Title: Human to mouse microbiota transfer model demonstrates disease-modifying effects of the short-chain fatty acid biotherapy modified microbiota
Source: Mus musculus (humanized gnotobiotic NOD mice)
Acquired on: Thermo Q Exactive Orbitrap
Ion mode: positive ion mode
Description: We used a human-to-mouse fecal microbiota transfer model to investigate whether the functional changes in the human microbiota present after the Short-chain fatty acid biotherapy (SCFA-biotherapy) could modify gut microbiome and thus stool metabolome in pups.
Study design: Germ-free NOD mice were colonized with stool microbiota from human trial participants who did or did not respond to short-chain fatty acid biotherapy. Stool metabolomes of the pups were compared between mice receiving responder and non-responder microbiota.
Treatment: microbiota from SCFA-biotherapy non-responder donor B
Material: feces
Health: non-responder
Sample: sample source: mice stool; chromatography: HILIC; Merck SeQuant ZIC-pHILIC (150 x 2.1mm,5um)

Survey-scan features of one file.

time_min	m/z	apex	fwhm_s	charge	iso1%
3.37	809.5849	1.2e6	19	-	-
3.37	246.2303	1.2e6	5	-	-
3.37	418.2962	1.2e6	24	-	-
3.37	391.3217	1.1e6	33	-	-
3.37	93.0768	1.0e6	19	-	-
3.39	461.3633	2.0e6	41	-	-
3.39	732.5584	1.7e6	23	-	-
3.39	462.3613	1.7e6	24	-	-
3.39	417.3370	1.6e6	43	-	-
3.40	439.3225	1.3e6	22	-	-
3.40	364.2850	1.1e6	24	-	-
3.42	452.3735	1.7e6	21	-	-
3.42	428.3615	1.4e6	30	-	-
3.42	447.3822	1.3e6	25	-	-
3.42	785.5891	1.0e6	15	-	-
3.43	394.2944	5.1e6	63	1	27
3.43	455.2789	2.7e6	26	-	-
3.43	379.2849	2.1e6	21	-	-
3.43	311.2379	1.5e6	23	-	-
3.43	425.2674	1.3e6	14	-	-
3.45	245.2268	4.9e6	31	-	-
3.45	219.1748	3.9e6	31	-	-
3.45	264.2407	3.5e6	33	-	-
3.45	300.2625	3.5e6	22	-	-
3.45	733.5763	2.8e6	23	-	-
3.45	469.2931	2.7e6	29	1	34
3.45	401.3425	2.3e6	25	-	-
3.45	485.2881	2.3e6	24	-	-
3.45	303.2322	2.2e6	15	-	-
3.45	443.3526	1.9e6	52	-	-
3.45	375.2522	1.9e6	20	-	-
3.45	441.3373	1.8e6	44	-	-
3.45	335.2584	1.8e6	41	-	-
3.45	363.2726	1.4e6	19	-	-
3.45	435.3477	1.1e6	31	-	-
3.45	365.2690	1.1e6	43	-	-
3.45	347.2601	1.1e6	33	-	-
3.46	394.1685	3.7e6	15	1	27
3.46	573.4022	2.3e6	27	-	-
3.46	301.2164	2.1e6	29	-	-
3.46	265.2534	2.0e6	18	-	-
3.46	411.1949	1.9e6	16	-	-
3.46	380.1893	1.8e6	15	-	-
3.46	467.2772	1.7e6	17	-	-
3.46	409.3316	1.5e6	27	-	-
3.46	509.2909	1.3e6	43	-	-
3.46	836.6574	1.2e6	24	-	-
3.46	455.3171	1.2e6	32	-	-
3.48	378.2670	3.7e6	25	-	-
3.48	231.1384	3.4e6	15	-	-
3.48	325.2378	2.3e6	25	-	-
3.48	511.3031	2.1e6	26	-	-
3.48	598.3331	2.0e6	31	-	-
3.48	282.2521	2.0e6	29	-	-
3.48	392.2811	1.6e6	26	-	-
3.48	301.2745	1.5e6	17	-	-
3.48	559.3878	1.4e6	28	-	-
3.48	393.2619	1.0e6	32	-	-
3.49	218.1626	4.9e6	20	-	-
3.49	946.5288	2.9e6	40	-	-
3.49	319.3038	2.3e6	14	-	-
3.49	181.1591	1.6e6	15	-	-
3.49	696.3111	1.4e6	59	-	-
3.49	191.1072	1.3e6	57	-	-
3.49	492.3702	1.2e6	39	-	-
3.49	380.1526	1.1e6	16	-	-
3.51	371.2791	4.1e6	52	-	-
3.51	343.2274	2.5e6	32	-	-
3.51	525.3095	1.7e6	16	-	-
3.51	298.2737	1.4e6	33	-	-
3.51	436.3069	1.2e6	18	-	-
3.51	163.1485	1.2e6	33	-	-
3.51	203.1435	1.1e6	21	-	-
3.51	431.3151	1.1e6	35	-	-
3.51	642.4982	1.1e6	15	-	-
3.52	259.1910	1.3e6	61	-	-
3.52	486.2905	1.1e6	21	-	-
3.52	367.2844	9.9e5	14	-	-
3.54	597.3291	5.0e6	23	-	-
3.54	328.2502	3.9e6	17	-	-
3.54	271.2274	3.1e6	14	-	-
3.54	259.2060	2.3e6	13	-	-
3.54	288.2537	2.2e6	17	-	-
3.54	326.3059	1.9e6	71	-	-
3.54	294.2150	1.8e6	32	-	-
3.54	325.2935	1.8e6	59	-	-
3.54	376.2583	1.6e6	50	-	-
3.54	237.1855	1.3e6	31	-	-
3.54	251.2009	1.3e6	42	-	-
3.54	307.2275	1.2e6	30	-	-
3.54	480.3742	1.2e6	27	-	-
3.56	331.2673	2.8e6	20	-	-
3.56	319.2262	2.0e6	23	-	-
3.56	269.2117	1.6e6	42	-	-
3.56	567.3190	1.5e6	74	-	-
3.56	283.2824	1.4e6	23	-	-
3.56	325.2166	1.4e6	39	-	-
3.56	380.2810	1.4e6	25	-	-
3.56	579.3186	1.1e6	17	-	-
3.57	545.3353	4.3e6	31	-	-
3.57	311.2221	4.2e6	53	-	-
3.57	386.2908	3.4e6	54	1	38
3.57	313.2566	1.9e6	17	-	-
3.57	296.2585	1.5e6	38	-	-
3.57	317.2106	1.4e6	25	-	-
3.57	405.3016	1.4e6	45	-	-
3.57	397.3134	1.3e6	73	-	-
3.57	724.4503	1.2e6	14	2	72
3.57	336.2547	9.8e5	23	-	-
3.59	378.1737	4.9e6	16	1	22
3.59	413.2104	3.9e6	18	1	24
3.59	695.3075	2.9e6	55	-	-
3.59	526.3157	2.6e6	21	1	31
3.59	223.1698	1.5e6	31	-	-
3.59	361.2381	1.4e6	61	-	-
3.59	255.2324	1.3e6	20	-	-
3.59	297.2075	1.1e6	19	-	-
3.60	261.2218	4.3e6	34	-	-
3.60	399.1981	2.0e6	23	-	-
3.60	947.5312	1.9e6	33	-	-
3.60	179.1435	1.3e6	59	-	-
3.60	363.2530	1.2e6	19	-	-
3.62	404.3029	2.3e6	34	-	-
3.62	680.4230	1.4e6	44	2	56
3.62	514.2915	1.3e6	33	-	-
3.62	317.2580	1.1e6	10	-	-
3.63	275.2010	2.9e6	30	-	-
3.63	300.2899	1.9e6	56	-	-
3.63	234.1577	1.7e6	17	-	-
3.63	543.2828	1.3e6	29	-	-
3.63	475.3426	1.2e6	24	-	-
3.63	422.2901	1.0e6	22	-	-
3.65	333.2834	4.2e6	15	-	-
3.65	384.1842	2.3e6	14	-	-
3.65	460.2442	1.6e6	31	-	-
3.65	660.5051	1.6e6	37	-	-
3.65	173.1177	1.5e6	28	-	-
3.65	402.2857	1.3e6	58	-	-
3.65	345.2427	1.3e6	60	-	-
3.65	313.2745	1.0e6	39	-	-
3.66	334.2954	1.3e6	25	-	-
3.66	542.4060	1.3e6	28	-	-
3.66	478.3558	1.2e6	27	-	-
3.68	337.2366	3.1e6	21	-	-
3.68	498.2833	2.3e6	25	-	-
3.68	501.3084	1.6e6	24	-	-
3.68	615.3399	1.5e6	24	-	-
3.68	149.0237	1.5e6	52	-	-
3.68	636.3996	1.4e6	14	-	-
3.68	696.5415	1.3e6	27	-	-
3.68	488.9797	1.2e6	16	-	-
3.68	514.3656	1.2e6	14	-	-
3.68	95.0858	1.2e6	36	-	-
3.68	118.0653	1.2e6	87	-	-
3.68	694.5419	1.0e6	13	-	-
3.69	364.1582	4.1e6	16	1	25
3.69	401.2685	1.8e6	64	-	-
3.69	123.1170	1.8e6	22	-	-
3.69	109.1014	1.7e6	56	-	-
3.69	155.1071	1.6e6	54	-	-
3.69	353.2086	1.6e6	13	-	-
3.69	279.1596	1.4e6	44	-	-
3.69	494.3513	1.2e6	33	-	-
3.69	502.3529	1.2e6	21	-	-
3.69	418.1665	1.1e6	14	-	-
3.69	149.1329	1.1e6	62	-	-
3.69	121.1015	1.1e6	37	-	-
3.69	601.3340	1.0e6	24	-	-
3.69	648.5163	1.0e6	15	-	-
3.69	161.1329	1.0e6	31	-	-
3.71	236.1134	4.8e6	13	-	-
3.71	277.1809	2.4e6	15	-	-
3.71	546.3387	1.5e6	31	-	-
3.71	159.0656	1.3e6	14	-	-
3.71	335.1977	1.2e6	12	-	-
3.71	86.0945	1.2e6	33	-	-
3.71	547.3507	1.1e6	29	-	-
3.71	223.0969	1.1e6	40	-	-
3.71	262.2252	1.0e6	14	-	-
3.71	399.3268	1.0e6	75	-	-
3.71	456.3198	9.9e5	14	-	-
3.72	392.2542	2.1e6	15	-	-
3.72	658.4115	2.0e6	5	-	-
3.72	703.4105	1.9e6	34	-	-
3.72	243.2111	1.3e6	25	-	-
3.72	416.2161	1.0e6	59	-	-
3.74	199.1699	2.3e6	41	-	-
3.74	410.1637	2.0e6	14	-	-
3.74	313.2013	1.4e6	15	-	-
3.74	768.4759	1.1e6	19	-	-
3.74	111.1170	1.1e6	37	-	-
3.75	295.1918	3.3e6	14	-	-
3.75	474.2988	1.1e6	9	-	-
3.75	512.3610	1.1e6	11	-	-
3.77	702.4044	3.4e6	35	-	-
3.77	396.1480	3.0e6	13	-	-
3.77	284.2953	2.2e6	66	-	-
3.77	396.2749	1.8e6	21	-	-
3.77	557.2967	1.7e6	27	-	-
3.77	314.2411	1.3e6	19	-	-
3.77	382.1683	1.3e6	17	-	-
3.77	346.2759	1.2e6	8	-	-
3.77	265.1804	1.1e6	36	-	-
3.78	504.3702	4.6e6	51	1	30
3.78	369.2636	3.4e6	52	1	27
3.78	287.2223	2.6e6	66	-	-
3.78	443.3198	1.9e6	22	-	-
3.78	555.2827	1.8e6	17	-	-
3.78	349.2377	1.2e6	28	-	-
3.78	599.3726	1.1e6	12	-	-
3.80	469.3325	2.1e6	20	-	-
3.80	307.1908	1.5e6	52	-	-
3.80	344.2430	1.5e6	15	-	-
3.81	406.2957	5.0e6	21	1	27
3.81	317.2690	4.0e6	16	-	-
3.81	553.3401	1.5e6	31	-	-
3.81	573.3015	1.4e6	14	-	-
3.81	571.3552	1.0e6	21	-	-
3.83	358.2707	3.2e6	21	-	-
3.83	269.1751	2.0e6	61	-	-
3.83	367.2478	1.7e6	42	-	-
3.83	317.2442	1.3e6	11	-	-
3.83	379.1704	9.9e5	14	-	-
3.84	326.2331	4.3e6	16	-	-
3.84	633.3521	2.0e6	39	-	-
3.84	390.3212	1.3e6	53	-	-
3.84	592.3718	1.2e6	52	-	-
3.84	550.2942	1.1e6	18	-	-
3.84	489.3570	9.9e5	17	-	-
3.86	319.1908	1.5e6	14	-	-
3.86	358.1324	1.5e6	15	-	-
3.86	514.3718	1.1e6	7	-	-
3.87	541.2663	2.1e6	17	-	-
3.87	325.2741	2.0e6	70	-	-
3.87	561.2928	1.9e6	22	-	-
3.87	322.2746	1.3e6	63	-	-
3.87	347.3160	1.0e6	28	-	-
3.89	570.3569	3.3e6	52	-	-
3.89	158.1544	2.8e6	31	-	-
3.89	462.2601	1.8e6	47	-	-
3.89	394.2605	1.5e6	38	-	-
3.89	530.3704	1.0e6	11	-	-
3.90	484.2677	4.5e6	42	-	-
3.90	586.2958	1.3e6	61	-	-
3.90	558.3996	1.1e6	30	-	-
3.92	464.3144	2.3e6	45	-	-
3.92	307.2637	2.1e6	57	-	-
3.92	316.3215	1.9e6	53	-	-
3.92	380.1903	1.3e6	19	-	-
3.92	133.1015	1.1e6	59	-	-
3.93	569.3423	5.1e6	54	-	-
3.93	151.0968	3.9e6	12	-	-
3.93	378.2387	3.1e6	17	-	-
3.93	584.3261	3.0e6	24	1	46
3.93	478.2928	2.9e6	36	-	-
3.93	542.3253	2.4e6	52	1	31
3.93	406.2344	1.9e6	18	-	-
3.93	429.3076	1.9e6	25	-	-
3.93	133.0862	1.4e6	18	-	-
3.93	525.2717	1.2e6	23	-	-
3.93	474.3614	1.2e6	72	-	-
3.93	358.2982	1.1e6	15	-	-
3.93	494.3855	1.1e6	42	-	-
3.93	450.3595	1.1e6	31	-	-
3.93	251.1645	1.0e6	24	-	-
3.95	585.2921	4.4e6	52	-	-
3.95	414.1951	2.1e6	16	-	-
3.95	445.2889	1.5e6	18	-	-
3.95	647.5102	1.5e6	37	-	-
3.95	331.2473	1.2e6	64	-	-
3.96	217.1076	1.5e6	20	-	-
3.96	309.2794	1.2e6	42	-	-
3.96	389.2696	1.2e6	37	-	-
3.96	343.2840	1.1e6	50	-	-
3.98	441.3058	1.7e6	22	-	-
3.98	379.2447	1.3e6	33	-	-
3.98	287.1983	1.1e6	23	-	-
3.98	475.3422	1.1e6	23	-	-
3.99	412.1790	1.9e6	17	-	-
3.99	363.1950	1.7e6	28	-	-
3.99	195.1386	1.7e6	63	-	-
3.99	145.1226	1.2e6	15	-	-
3.99	696.4349	1.2e6	14	-	-
3.99	506.3552	1.1e6	44	-	-
4.01	392.2185	3.5e6	45	-	-
4.01	271.2273	3.1e6	23	-	-
4.01	264.1810	2.2e6	40	-	-
4.01	341.2106	1.4e6	59	-	-
4.01	652.4129	1.3e6	18	-	-
4.01	398.1802	1.2e6	14	-	-
4.01	518.3249	1.2e6	26	-	-
4.01	429.2053	1.0e6	14	-	-
4.01	784.4905	9.9e5	10	-	-
4.02	163.1333	3.0e6	11	-	-
4.02	289.2377	2.8e6	14	-	-
4.02	480.3084	2.4e6	42	-	-
4.02	323.2585	2.3e6	59	-	-
4.02	304.2851	1.7e6	41	-	-
4.02	340.2589	1.6e6	12	-	-
4.02	503.2890	1.4e6	24	-	-
4.02	357.2628	1.1e6	66	-	-
4.02	135.1171	1.1e6	48	-	-
4.04	525.3761	4.0e6	56	-	-
4.04	544.3408	3.0e6	52	-	-
4.04	438.2990	2.8e6	47	-	-
4.04	339.2533	2.6e6	64	-	-
4.04	234.1489	1.9e6	21	-	-
4.04	534.2996	1.4e6	35	-	-
4.04	424.2811	1.3e6	8	-	-
4.04	221.1542	1.3e6	44	-	-
4.04	247.1544	1.2e6	41	-	-
4.04	459.3130	1.2e6	67	-	-
4.04	410.2571	1.0e6	10	-	-
4.05	668.4352	3.3e6	39	-	-
4.05	480.3455	3.2e6	47	1	33
4.05	408.2136	1.6e6	23	-	-
4.05	508.3735	1.5e6	54	-	-
4.05	213.1491	1.4e6	70	-	-
4.05	608.3862	1.2e6	36	-	-
4.05	530.3689	1.2e6	13	-	-
4.07	442.3777	2.1e6	59	-	-
4.08	253.2168	2.5e6	18	-	-
4.08	478.2560	1.1e6	19	-	-
4.10	642.4192	1.9e6	38	-	-
4.10	355.2479	1.7e6	41	-	-
4.10	119.0858	1.2e6	76	-	-
4.10	414.2601	1.2e6	32	-	-
4.11	733.5738	1.3e6	30	-	-
4.11	467.3027	1.3e6	31	-	-
4.11	345.2603	1.1e6	36	-	-
4.11	200.1651	1.1e6	16	-	-
4.13	374.2296	2.7e6	20	-	-
4.13	669.4381	1.3e6	33	-	-
4.14	533.2952	3.7e6	24	-	-
4.14	564.3598	1.5e6	30	-	-
4.14	483.3294	1.2e6	51	-	-
4.16	422.3103	4.0e6	33	-	-
4.16	305.2495	2.3e6	71	-	-
4.16	445.2341	2.3e6	24	1	38
4.16	415.2909	2.1e6	21	-	-
4.16	614.3865	1.2e6	39	-	-
4.16	373.2579	1.1e6	27	-	-
4.16	514.2915	1.0e6	17	-	-
4.17	352.2238	1.9e6	21	-	-
4.17	476.3066	1.6e6	33	-	-
4.17	425.3420	1.4e6	50	-	-
4.17	334.2676	1.4e6	17	-	-
4.17	378.3115	1.1e6	16	-	-
4.17	841.4818	1.1e6	30	-	-
4.17	412.3331	1.1e6	16	-	-
4.19	508.3385	1.3e6	52	-	-
4.20	455.2974	4.8e6	44	1	26
4.20	412.2704	1.8e6	52	-	-
4.20	452.2766	1.5e6	40	-	-
4.20	473.3274	1.3e6	39	-	-
4.20	507.3681	1.1e6	32	-	-
4.20	427.2921	9.8e5	23	-	-
4.22	482.3246	4.0e6	54	-	-
4.22	653.3657	1.5e6	35	-	-
4.22	364.2238	1.4e6	39	-	-
4.22	273.1826	1.2e6	14	-	-
4.22	423.3200	1.2e6	15	-	-
4.23	441.2023	3.6e6	42	-	-
4.23	346.2588	3.4e6	37	1	33
4.23	455.3511	3.0e6	62	-	-
4.23	498.3470	2.2e6	39	-	-
4.23	443.2176	1.7e6	41	-	-
4.23	353.2321	1.7e6	27	-	-
4.23	510.3547	1.7e6	45	1	45
4.23	505.2669	1.6e6	35	-	-
4.23	335.2219	1.5e6	72	-	-
4.23	395.2982	1.1e6	24	-	-
4.23	349.1785	1.0e6	21	-	-
4.23	386.2539	1.0e6	13	-	-
4.23	209.1542	1.0e6	31	-	-
4.25	494.3216	3.2e6	45	-	-
4.25	351.2164	1.2e6	52	-	-
4.25	370.2337	9.8e5	15	-	-
4.26	226.1806	2.0e6	15	-	-
4.26	280.2633	1.8e6	69	-	-
4.26	483.3644	1.6e6	44	-	-
4.26	362.2108	1.5e6	37	-	-
4.26	177.0552	1.2e6	65	-	-
4.26	340.2588	1.2e6	27	-	-
4.26	210.1130	1.1e6	18	-	-
4.26	696.4319	1.0e6	14	-	-
4.26	368.2800	1.0e6	24	-	-
4.26	614.3862	9.9e5	6	-	-
4.28	244.1910	2.2e6	17	-	-
4.28	589.3019	2.1e6	52	-	-
4.28	223.1697	1.1e6	10	-	-
4.28	475.3015	1.0e6	14	-	-
4.28	211.1333	9.8e5	6	-	-
4.29	357.2806	3.5e6	34	-	-
4.29	377.2318	1.6e6	57	-	-
4.29	395.2421	1.2e6	38	-	-
4.29	505.3733	1.2e6	20	-	-
4.29	389.2698	1.0e6	11	-	-
4.29	378.2022	1.0e6	10	-	-
4.29	315.1939	9.9e5	78	-	-
